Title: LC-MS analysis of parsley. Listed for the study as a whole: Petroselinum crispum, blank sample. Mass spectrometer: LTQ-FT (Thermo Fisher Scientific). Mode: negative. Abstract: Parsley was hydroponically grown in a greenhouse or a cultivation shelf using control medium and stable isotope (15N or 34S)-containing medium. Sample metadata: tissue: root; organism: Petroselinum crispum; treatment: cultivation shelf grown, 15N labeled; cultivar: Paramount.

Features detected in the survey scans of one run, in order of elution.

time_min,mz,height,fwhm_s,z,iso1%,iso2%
50.81,613.2502,4.1e4,17,1,31,-
50.81,553.2505,1.8e4,10,1,30,-
50.81,595.1671,1.2e4,17,1,36,-
50.85,639.2297,5.1e4,19,1,28,-
50.85,641.2453,1.6e4,15,1,41,-
50.85,552.7584,1.2e4,23,-,-,-
50.89,669.2004,2.0e4,18,-,-,-
50.89,690.9364,1.3e4,37,-,-,-
50.92,799.2594,5.8e4,35,1,39,21
50.92,705.1948,2.4e4,13,1,36,-
50.92,815.1491,1.7e4,15,-,-,-
50.96,639.2085,3.1e4,13,1,38,15
50.96,571.1673,2.8e4,15,1,31,-
50.96,679.2547,2.3e4,15,1,47,-
50.96,614.1546,1.2e4,20,-,-,-
50.99,775.1730,3.3e4,20,1,37,-
50.99,703.3182,1.7e4,13,1,26,-
50.99,1217.3384,1.6e4,29,1,67,29
50.99,491.2135,1.5e4,16,-,-,-
50.99,715.2927,1.2e4,13,-,-,-
51.03,697.2814,1.6e4,16,1,36,-
51.03,884.3073,1.3e4,16,2,74,-
51.07,547.1098,6.1e4,16,1,29,-
51.07,593.1515,2.9e4,14,1,35,-
51.07,1021.3489,2.7e4,41,1,64,-
51.07,503.1197,1.5e4,16,-,-,-
51.07,955.3038,1.2e4,16,-,-,-
51.07,954.3036,1.1e4,18,-,-,-
51.15,733.2006,1.9e4,22,1,31,23
51.15,981.3049,1.5e4,22,1,63,-
51.15,397.1503,1.3e4,20,-,-,-
51.15,614.1832,1.3e4,22,-,-,-
51.15,834.2491,1.2e4,11,-,-,-
51.18,473.1089,5.5e4,18,1,24,-
51.18,441.1401,1.4e4,16,-,-,-
51.18,690.9564,1.1e4,9,-,-,-
51.22,1111.3679,5.0e4,13,1,56,22
51.22,732.2142,4.8e4,35,-,-,-
51.22,599.1985,4.2e4,20,1,32,-
51.22,803.2408,2.3e4,35,1,49,-
51.22,1133.5417,2.1e4,13,1,58,18
51.22,443.1562,2.1e4,20,-,-,-
51.22,1187.3276,2.0e4,11,1,66,36
51.22,520.1312,1.6e4,20,1,43,-
51.22,690.9474,1.5e4,24,-,-,-
51.22,899.2847,1.4e4,13,-,-,-
51.22,614.1734,1.4e4,22,-,-,-
51.22,133.8462,1.3e4,16,-,-,-
51.26,583.1670,4.7e4,17,1,35,-
51.26,457.1353,3.2e4,17,1,17,-
51.26,915.2787,2.5e4,13,1,43,-
51.26,669.1423,2.3e4,16,1,24,-
51.26,1319.3703,1.4e4,17,1,44,-
51.30,539.1771,1.4e4,17,-,-,-
51.33,951.2925,1.5e4,25,1,43,-
51.36,855.1999,1.9e4,15,1,44,-
51.40,763.2458,1.7e4,15,1,28,-
51.44,845.2151,2.4e4,16,1,38,-
51.44,773.2724,1.5e4,20,-,-,-
51.48,519.0733,2.8e4,21,1,31,-
51.48,181.0716,1.4e4,56,-,-,-
51.52,657.2395,1.5e4,17,1,29,-
51.52,577.2869,1.3e4,19,1,30,-
51.56,577.1235,2.9e4,19,1,22,-
51.56,507.0815,1.3e4,28,-,-,-
51.56,575.2711,1.2e4,39,1,38,26
51.56,639.2075,1.1e4,25,1,35,-
51.60,713.2764,3.4e4,24,1,26,-
51.60,874.2919,1.5e4,55,-,-,-
51.60,873.2733,1.3e4,21,-,-,-
51.64,979.3102,3.1e4,14,1,54,-
51.64,743.2190,2.4e4,17,1,37,-
51.68,933.3035,1.3e4,14,1,63,-
51.76,605.1514,5.7e4,19,1,26,5
51.76,560.1619,3.0e4,14,1,34,-
51.76,469.2290,3.0e4,14,1,23,-
51.76,497.1666,2.5e4,14,1,26,-
51.76,627.2060,2.1e4,14,1,24,-
51.76,181.0717,1.8e4,35,-,-,-
51.79,689.2457,3.7e4,14,1,27,10
51.79,691.1511,2.9e4,19,1,38,-
51.79,533.1431,1.4e4,14,1,22,29
51.79,727.2237,1.3e4,16,1,50,-
51.83,876.2922,2.8e4,50,-,-,-
51.87,685.3800,2.2e4,23,1,40,-
51.95,509.2393,1.9e4,13,1,26,-
51.95,879.2715,1.7e4,18,1,61,-
51.95,743.2615,1.1e4,13,1,41,-
51.98,535.2395,4.0e4,16,1,35,-
51.98,555.2448,1.2e4,18,1,28,-
52.02,875.2889,6.4e4,57,-,-,-
52.02,699.2973,1.4e4,13,1,37,-
52.02,711.1929,1.1e4,18,1,36,-
52.13,649.1771,4.4e4,16,1,34,-
52.13,563.2710,2.1e4,14,1,31,-
52.13,181.0713,1.7e4,20,-,-,-
52.13,579.3024,1.4e4,14,1,24,-
52.18,537.0918,3.8e4,28,1,24,-
52.18,908.3195,1.2e4,16,-,-,-
52.25,876.3071,3.0e4,12,-,-,-
